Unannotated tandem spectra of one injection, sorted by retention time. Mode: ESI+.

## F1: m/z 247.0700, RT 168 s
55.0182 [0.01]
55.0546 [0.01]
81.0335 [0.01]
83.0491 [0.31]
95.0126 [0.03]
101.0597 [0.01]
102.9941 [0.01]
109.0282 [0.02]
111.0441 [0.01]
126.9941 [0.02]
129.0098 [0.05]
130.9891 [0.02]
145.0046 [0.02]
147.0801 [0.02]
154.9895 [0.01]
155.0337 [0.02]
172.9996 [0.09]
175.0748 [0.01]
191.0101 [1.00]
229.0621 [0.28]
247.0726 [0.48]

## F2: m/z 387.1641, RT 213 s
55.0547 [0.06]
67.0545 [0.11]
69.0701 [0.12]
81.0701 [0.36]
83.0855 [0.14]
93.0698 [0.13]
95.0854 [0.32]
107.0854 [0.06]
109.1011 [0.21]
121.1010 [0.05]
123.1167 [0.14]
135.1164 [0.19]
147.1170 [0.07]
149.1323 [0.74]
173.1324 [0.05]
219.1377 [0.05]
243.1369 [0.07]
277.1431 [0.14]
279.1583 [0.05]
287.1287 [0.06]
305.1368 [0.05]
315.1223 [0.05]
323.1460 [0.05]
333.1333 [0.15]
341.1630 [0.07]
351.1447 [0.17]
369.1538 [0.24]
387.1600 [1.00]

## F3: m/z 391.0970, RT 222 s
62.9820 [0.09]
65.0153 [0.01]
90.9764 [0.01]
112.9974 [0.02]
118.9716 [0.06]
132.9871 [0.02]
158.9661 [0.23]
176.9768 [0.04]
214.0564 [0.01]
245.1122 [0.08]
257.1119 [0.02]
259.0921 [0.02]
263.1209 [0.02]
285.1062 [0.07]
301.1010 [0.10]
303.1178 [0.01]
307.1139 [0.01]
329.0958 [0.13]
391.0967 [1.00]

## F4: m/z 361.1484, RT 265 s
75.0160 [0.43]
95.0852 [0.68]
96.9233 [0.48]
137.1456 [0.45]
141.1489 [0.50]
160.0628 [0.46]
184.1950 [0.53]
226.0128 [0.44]
315.1075 [1.00]

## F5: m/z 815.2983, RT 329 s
98.9751 [0.13]
160.9754 [0.32]
178.9860 [0.29]
241.1108 [0.34]
251.1314 [0.27]
269.1416 [0.91]
275.1311 [0.12]
277.1468 [0.28]
287.1515 [0.13]
293.1408 [0.20]
295.1215 [0.13]
295.1574 [0.53]
309.1363 [0.27]
311.1521 [0.15]
313.1312 [0.69]
321.1366 [0.36]
327.1479 [0.21]
331.1424 [0.25]
337.1313 [0.60]
339.1472 [0.64]
343.1422 [0.14]
355.1423 [1.00]
357.1583 [0.17]
373.1530 [0.18]
383.1377 [0.18]
399.1311 [0.28]
445.1371 [0.20]
815.2986 [0.23]

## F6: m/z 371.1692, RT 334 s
67.0544 [0.15]
69.0701 [0.25]
81.0699 [0.43]
83.0856 [0.16]
95.0854 [0.65]
107.0852 [0.15]
109.1010 [0.29]
123.1166 [0.27]
137.1323 [0.24]
151.1479 [0.43]
163.1477 [0.16]
175.1479 [0.13]
233.1537 [0.14]
243.1374 [0.15]
245.1532 [0.24]
261.1484 [0.16]
263.1634 [0.31]
271.1324 [0.18]
273.1484 [0.15]
281.1743 [0.16]
289.1429 [0.19]
291.1581 [0.13]
307.1527 [0.21]
317.1373 [0.13]
325.1637 [0.38]
335.1485 [0.28]
353.1587 [0.40]
371.1719 [1.00]

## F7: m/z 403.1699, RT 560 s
62.9820 [0.14]
104.9922 [0.02]
118.9714 [0.03]
243.1619 [0.01]
283.6991 [0.02]
287.1956 [0.08]
297.1795 [0.06]
313.1747 [0.04]
341.1695 [0.17]
400.0068 [0.02]
403.1696 [1.00]

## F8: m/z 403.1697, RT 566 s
62.9820 [0.15]
90.9007 [0.01]
91.0538 [0.01]
118.9713 [0.02]
120.9876 [0.02]
168.1354 [0.01]
176.7846 [0.01]
184.0321 [0.01]
271.1994 [0.02]
287.1950 [0.10]
297.1775 [0.07]
313.1749 [0.06]
325.7343 [0.02]
341.1693 [0.19]
364.3144 [0.02]
403.1698 [1.00]

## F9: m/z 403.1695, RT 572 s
62.9821 [0.14]
118.9713 [0.02]
287.1949 [0.11]
297.1776 [0.04]
313.1751 [0.03]
322.8694 [0.02]
341.1710 [0.19]
403.1694 [1.00]

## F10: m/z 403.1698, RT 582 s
62.9819 [0.15]
63.0047 [0.02]
67.9438 [0.02]
86.0334 [0.02]
96.1155 [0.02]
118.9722 [0.02]
186.1846 [0.02]
227.0483 [0.02]
233.8494 [0.02]
283.2594 [0.02]
284.2655 [0.17]
287.1943 [0.08]
297.1784 [0.04]
313.1739 [0.04]
341.1700 [0.15]
347.6742 [0.03]
372.1974 [0.02]
403.1700 [1.00]

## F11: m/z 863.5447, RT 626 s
59.0497 [0.05]
62.9820 [0.86]
88.9973 [1.00]
103.0133 [0.04]
117.0911 [0.01]
119.0077 [0.35]
147.0029 [0.08]
189.0864 [0.04]
201.1235 [0.01]
223.1310 [0.04]
241.1423 [0.06]
245.1119 [0.93]
263.1225 [0.60]
301.1391 [0.01]
319.1486 [0.23]
345.1659 [0.01]
349.2363 [0.04]
367.2452 [0.03]
441.2833 [0.04]
445.2545 [0.07]
463.2635 [0.16]
519.2910 [0.04]
522.0121 [0.01]
567.3853 [0.02]
663.4074 [0.02]
863.5435 [0.18]

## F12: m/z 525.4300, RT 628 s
57.0704 [0.01]
69.0449 [0.10]
74.8751 [0.01]
80.1117 [0.01]
133.0860 [0.01]
154.9686 [0.01]
171.0134 [0.06]
271.1281 [0.09]
439.3159 [0.04]
507.4153 [0.29]
509.3953 [0.04]
525.4261 [1.00]

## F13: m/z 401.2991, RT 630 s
51.0726 [0.02]
57.0702 [0.03]
81.0703 [0.02]
83.0857 [0.03]
137.9877 [0.03]
158.0139 [0.03]
310.7167 [0.03]
311.2927 [0.16]
312.2968 [0.67]
360.3238 [0.33]
401.2994 [1.00]

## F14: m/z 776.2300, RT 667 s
73.0470 [0.34]
89.0592 [0.04]
91.0572 [0.86]
93.0365 [0.04]
114.0732 [0.18]
149.0446 [0.21]
167.0554 [0.30]
185.8024 [0.03]
223.0633 [0.39]
225.0430 [0.22]
239.0938 [0.05]
268.9767 [0.15]
281.0507 [0.14]
285.0081 [0.43]
297.0810 [0.20]
299.0609 [0.89]
303.0209 [0.04]
342.9992 [0.04]
355.0696 [0.89]
359.0281 [0.43]
371.1002 [1.00]
373.0792 [0.06]
389.1104 [0.04]
429.0891 [0.22]
445.1189 [0.47]
503.1057 [0.21]
519.1440 [0.06]
690.9587 [0.03]

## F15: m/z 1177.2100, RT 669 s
61.0744 [0.05]
73.0470 [0.28]
91.0573 [1.00]
135.0358 [0.06]
136.0161 [0.06]
149.0447 [0.13]
167.0550 [0.63]
225.0421 [0.10]
239.0951 [0.29]
240.0955 [0.07]
357.9046 [0.08]
366.7685 [0.07]
470.8927 [0.08]
479.3835 [0.06]
552.5182 [0.07]
621.4370 [0.07]

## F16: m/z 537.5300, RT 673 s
281.2942 [0.27]
282.2784 [1.00]
299.3047 [0.20]
537.5349 [0.45]

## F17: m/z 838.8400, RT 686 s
59.0496 [0.03]
90.9765 [0.57]
145.0844 [0.02]
158.9640 [0.66]
226.9512 [1.00]
298.7536 [0.03]
362.9268 [0.20]
430.9156 [0.04]
633.1036 [0.03]
650.9091 [0.03]

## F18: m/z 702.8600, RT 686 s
59.0497 [0.02]
68.0354 [0.02]
75.0812 [0.02]
89.0596 [0.07]
90.9766 [0.57]
158.9640 [0.59]
226.9513 [1.00]
227.2004 [0.11]
351.7286 [0.02]
362.9261 [0.08]
430.9132 [0.27]
566.8895 [0.03]
583.8115 [0.02]
661.5339 [0.03]

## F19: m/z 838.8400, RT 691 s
50.9843 [0.02]
53.0811 [0.02]
90.9765 [0.45]
93.0938 [0.02]
133.1334 [0.02]
134.9644 [0.02]
150.8070 [0.02]
158.9639 [0.64]
226.9511 [1.00]
226.9730 [0.04]
277.9952 [0.02]
294.9380 [0.03]
362.9243 [0.18]
430.9138 [0.10]
498.9017 [0.03]
566.8854 [0.04]
600.6533 [0.02]
666.0527 [0.02]
817.1861 [0.02]

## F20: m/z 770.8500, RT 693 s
90.9766 [0.55]
158.9639 [0.69]
226.9513 [1.00]
229.0017 [0.02]
279.1762 [0.02]
362.9253 [0.15]
406.8963 [0.02]
430.9146 [0.04]
498.9008 [0.10]
537.7092 [0.02]
566.8887 [0.03]
575.1085 [0.02]
704.0749 [0.02]

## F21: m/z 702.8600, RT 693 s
57.0705 [0.01]
89.0596 [0.02]
90.9765 [0.57]
149.9043 [0.02]
158.9639 [0.50]
177.1118 [0.02]
209.8689 [0.02]
226.9513 [1.00]
227.2002 [0.03]
251.1697 [0.01]
294.9380 [0.02]
329.2062 [0.02]
362.9257 [0.08]
430.9130 [0.22]
498.8970 [0.02]
546.1615 [0.02]
566.8904 [0.03]

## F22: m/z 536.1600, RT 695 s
73.0470 [0.08]
91.0573 [0.17]
114.0734 [0.03]
149.0447 [0.16]
167.0552 [0.36]
190.0704 [0.03]
221.0836 [0.02]
223.0635 [0.06]
225.0422 [0.04]
239.0946 [0.07]
281.0503 [0.12]
283.0299 [0.05]
299.0609 [1.00]
322.0766 [0.03]
344.9756 [0.10]
359.0287 [0.07]
415.0368 [0.07]
503.1065 [0.09]
519.1381 [0.17]
536.1646 [0.40]

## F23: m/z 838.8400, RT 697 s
74.0329 [0.01]
75.0753 [0.01]
90.9766 [0.42]
158.9639 [0.58]
214.2011 [0.02]
226.9287 [0.03]
226.9512 [1.00]
255.7185 [0.02]
257.9023 [0.02]
294.9375 [0.04]
304.0253 [0.02]
362.9250 [0.15]
430.9128 [0.02]
459.8593 [0.02]
494.8095 [0.02]
584.4136 [0.02]

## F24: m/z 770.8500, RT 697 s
90.9766 [0.60]
158.9639 [0.67]
226.9513 [1.00]
228.9998 [0.02]
294.9406 [0.02]
362.9266 [0.07]
430.9128 [0.09]
498.9002 [0.07]

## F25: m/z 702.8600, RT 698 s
51.0354 [0.01]
89.0598 [0.02]
90.9765 [0.58]
133.0860 [0.02]
158.9639 [0.63]
224.2601 [0.01]
226.9513 [1.00]
227.2015 [0.10]
362.9248 [0.12]
430.9129 [0.24]
498.9012 [0.03]
504.7041 [0.02]
566.8892 [0.02]
611.5746 [0.02]
629.2359 [0.02]

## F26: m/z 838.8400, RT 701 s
59.0495 [0.01]
90.9766 [0.42]
158.9640 [0.58]
226.9514 [1.00]
294.9375 [0.06]
340.0943 [0.02]
362.9275 [0.18]
430.9123 [0.06]
530.8320 [0.02]
561.1682 [0.02]
566.8824 [0.02]
650.5671 [0.02]
680.4808 [0.02]
705.5045 [0.02]

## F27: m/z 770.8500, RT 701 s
90.9765 [0.56]
91.9090 [0.02]
158.9639 [0.55]
226.9514 [1.00]
232.7978 [0.01]
254.9117 [0.02]
362.9264 [0.12]
430.9152 [0.11]
434.2042 [0.02]
443.9248 [0.02]
498.8983 [0.07]
566.8889 [0.03]
609.3171 [0.02]

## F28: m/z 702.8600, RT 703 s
89.0597 [0.02]
90.9765 [0.61]
158.9639 [0.58]
226.9512 [1.00]
227.2005 [0.05]
277.1688 [0.02]
313.1475 [0.01]
362.9263 [0.07]
425.1847 [0.01]
430.9130 [0.27]
498.9018 [0.02]
566.8896 [0.03]
677.5475 [0.02]

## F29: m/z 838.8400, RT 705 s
90.9765 [0.46]
93.1294 [0.01]
158.9640 [0.59]
226.9513 [1.00]
268.0608 [0.01]
294.9382 [0.03]
362.9274 [0.12]
430.9141 [0.07]
518.3647 [0.02]
566.8902 [0.02]

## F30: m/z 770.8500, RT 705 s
52.9506 [0.01]
90.9765 [0.57]
150.9731 [0.02]
158.9638 [0.68]
226.9512 [1.00]
294.9366 [0.03]
362.9253 [0.10]
430.9135 [0.10]
457.6896 [0.02]
498.9008 [0.10]

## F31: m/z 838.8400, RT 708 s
51.0292 [0.01]
90.9766 [0.48]
112.9653 [0.01]
158.9639 [0.60]
226.9513 [1.00]
294.9384 [0.03]
362.9256 [0.12]
385.1361 [0.02]
430.9130 [0.06]
451.2037 [0.02]
787.4614 [0.02]

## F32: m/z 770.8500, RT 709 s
90.9765 [0.50]
126.0676 [0.01]
130.9843 [0.01]
158.9639 [0.52]
226.9513 [1.00]
294.9395 [0.02]
362.9258 [0.09]
430.9138 [0.09]
498.8981 [0.10]
566.8864 [0.02]
582.6089 [0.02]
634.0237 [0.01]
634.8716 [0.02]

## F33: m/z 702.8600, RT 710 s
59.0496 [0.01]
89.0597 [0.02]
90.9765 [0.48]
158.9639 [0.52]
212.9323 [0.01]
226.9513 [1.00]
227.2002 [0.05]
294.9385 [0.02]
362.9266 [0.08]
430.9134 [0.30]
498.8987 [0.02]
566.8834 [0.02]

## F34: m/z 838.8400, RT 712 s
69.8864 [0.01]
85.0928 [0.01]
90.9766 [0.43]
123.1212 [0.02]
158.9640 [0.57]
213.9674 [0.01]
226.9513 [1.00]
294.9385 [0.03]
362.9258 [0.11]
404.8854 [0.02]
430.9125 [0.06]
451.2113 [0.01]
566.8857 [0.03]
733.6172 [0.02]
807.8220 [0.02]

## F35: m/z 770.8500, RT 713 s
90.9765 [0.52]
105.9951 [0.01]
158.9640 [0.60]
159.9379 [0.01]
226.9513 [1.00]
281.0458 [0.01]
294.9360 [0.01]
362.9264 [0.10]
430.9133 [0.06]
498.9023 [0.05]

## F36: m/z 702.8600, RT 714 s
59.0496 [0.01]
83.9964 [0.01]
89.0597 [0.03]
90.9765 [0.56]
133.0857 [0.01]
158.9640 [0.58]
176.8005 [0.01]
226.9513 [1.00]
227.2011 [0.03]
294.9399 [0.02]
362.9273 [0.10]
430.9127 [0.26]
498.9028 [0.02]
542.1224 [0.01]
566.8865 [0.05]
575.1732 [0.01]

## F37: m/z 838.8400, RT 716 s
73.9286 [0.01]
90.9765 [0.41]
94.0194 [0.01]
158.9639 [0.64]
226.9513 [1.00]
294.9380 [0.05]
362.9266 [0.14]
364.0038 [0.01]
430.9144 [0.08]
440.0157 [0.01]
498.8985 [0.01]
526.4077 [0.01]
566.8903 [0.03]
783.0157 [0.02]

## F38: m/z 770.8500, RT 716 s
90.9765 [0.59]
117.9346 [0.01]
129.1299 [0.01]
158.9639 [0.65]
172.8970 [0.01]
226.9511 [1.00]
294.9388 [0.05]
362.9264 [0.10]
430.9148 [0.08]
498.9014 [0.10]

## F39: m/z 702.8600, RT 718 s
57.8961 [0.01]
64.0880 [0.01]
79.0742 [0.01]
89.0598 [0.02]
90.9765 [0.60]
91.9083 [0.01]
133.0862 [0.01]
158.9640 [0.56]
226.9513 [1.00]
227.2006 [0.08]
229.0547 [0.01]
294.9397 [0.02]
362.9265 [0.11]
373.8649 [0.01]
430.9128 [0.29]
498.8971 [0.04]
510.1071 [0.01]
510.2023 [0.01]
566.8909 [0.02]

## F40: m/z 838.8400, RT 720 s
90.9766 [0.45]
102.0955 [0.01]
158.9640 [0.62]
226.9513 [1.00]
362.9253 [0.17]
430.9142 [0.07]
493.9766 [0.01]
566.8846 [0.03]
788.6177 [0.02]

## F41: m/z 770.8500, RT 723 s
90.9765 [0.54]
101.8999 [0.01]
158.9640 [0.60]
226.9288 [0.03]
226.9513 [1.00]
239.2568 [0.01]
294.9371 [0.02]
321.7114 [0.01]
362.9254 [0.09]
370.1729 [0.01]
404.1309 [0.01]
430.9124 [0.09]
498.9000 [0.09]
566.8890 [0.02]
713.9437 [0.02]

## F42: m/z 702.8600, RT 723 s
89.0596 [0.02]
90.9765 [0.49]
158.9639 [0.57]
226.9513 [1.00]
227.1998 [0.08]
294.9390 [0.01]
362.9247 [0.08]
399.0880 [0.01]
430.9130 [0.24]
498.9002 [0.04]
566.8905 [0.02]

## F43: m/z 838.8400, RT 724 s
90.9765 [0.50]
158.9639 [0.62]
206.0360 [0.01]
226.9512 [1.00]
294.9388 [0.05]
362.9257 [0.14]
372.8664 [0.01]
379.8793 [0.01]
430.9157 [0.06]
566.8867 [0.03]

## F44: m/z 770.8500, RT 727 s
90.9765 [0.57]
113.9317 [0.01]
158.9639 [0.62]
226.9513 [1.00]
229.0024 [0.02]
294.9384 [0.02]
337.3075 [0.01]
362.9269 [0.10]
430.9136 [0.10]
498.9017 [0.08]
566.8862 [0.02]
620.1271 [0.01]

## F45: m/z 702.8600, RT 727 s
89.0597 [0.01]
90.9765 [0.60]
92.8596 [0.01]
128.8765 [0.01]
158.9639 [0.64]
166.9489 [0.01]
212.9368 [0.01]
226.9512 [1.00]
227.2000 [0.04]
290.2022 [0.01]
294.9375 [0.02]
362.9265 [0.10]
430.9128 [0.29]
470.7114 [0.01]
498.9007 [0.02]
566.8867 [0.02]
634.8718 [0.01]
643.6884 [0.01]
649.6187 [0.01]

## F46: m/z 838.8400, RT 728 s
80.0185 [0.01]
89.9330 [0.01]
90.9765 [0.49]
158.9639 [0.68]
204.9338 [0.01]
214.9538 [0.01]
226.9513 [1.00]
294.9377 [0.03]
362.9262 [0.14]
430.9135 [0.07]
566.8878 [0.03]
644.1707 [0.01]

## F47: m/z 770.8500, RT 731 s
79.0299 [0.01]
90.9765 [0.53]
128.8641 [0.01]
158.9639 [0.68]
225.9269 [0.01]
226.9513 [1.00]
294.9377 [0.02]
362.9265 [0.14]
430.9143 [0.08]
498.9001 [0.07]
540.4042 [0.01]
566.8883 [0.02]

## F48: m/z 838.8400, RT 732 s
90.9766 [0.47]
158.9639 [0.63]
226.9514 [1.00]
290.8087 [0.01]
294.9383 [0.06]
305.7627 [0.01]
330.1793 [0.01]
362.9260 [0.13]
420.2472 [0.01]
430.9150 [0.06]
566.8871 [0.06]
606.4147 [0.01]
730.5166 [0.01]

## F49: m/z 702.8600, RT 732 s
59.0495 [0.01]
89.0598 [0.01]
90.9765 [0.56]
121.0956 [0.01]
158.9638 [0.59]
226.9513 [1.00]
227.2002 [0.06]
288.9751 [0.01]
294.9355 [0.02]
362.9263 [0.10]
430.9133 [0.26]
452.0037 [0.01]
498.8973 [0.02]
566.8889 [0.06]
683.5923 [0.01]

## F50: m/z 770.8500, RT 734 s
90.9765 [0.57]
158.9638 [0.63]
226.9513 [1.00]
294.9384 [0.02]
362.9258 [0.13]
430.9123 [0.13]
498.9008 [0.12]
566.8837 [0.02]
607.1365 [0.01]
682.4005 [0.01]
733.2727 [0.01]

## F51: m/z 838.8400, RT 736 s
90.9765 [0.37]
158.9639 [0.55]
226.9511 [1.00]
294.9375 [0.04]
362.9251 [0.13]
430.9128 [0.05]
449.1808 [0.01]
475.5168 [0.01]
566.8862 [0.02]
695.5435 [0.01]
746.7553 [0.01]

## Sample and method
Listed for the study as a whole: Phaeomoniella chlamydospora, Phaeoacremonium aleophilum, Eutypa lata
MS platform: Q Exactive
Material: fungal culture extract
Study: Fungal Siderophores
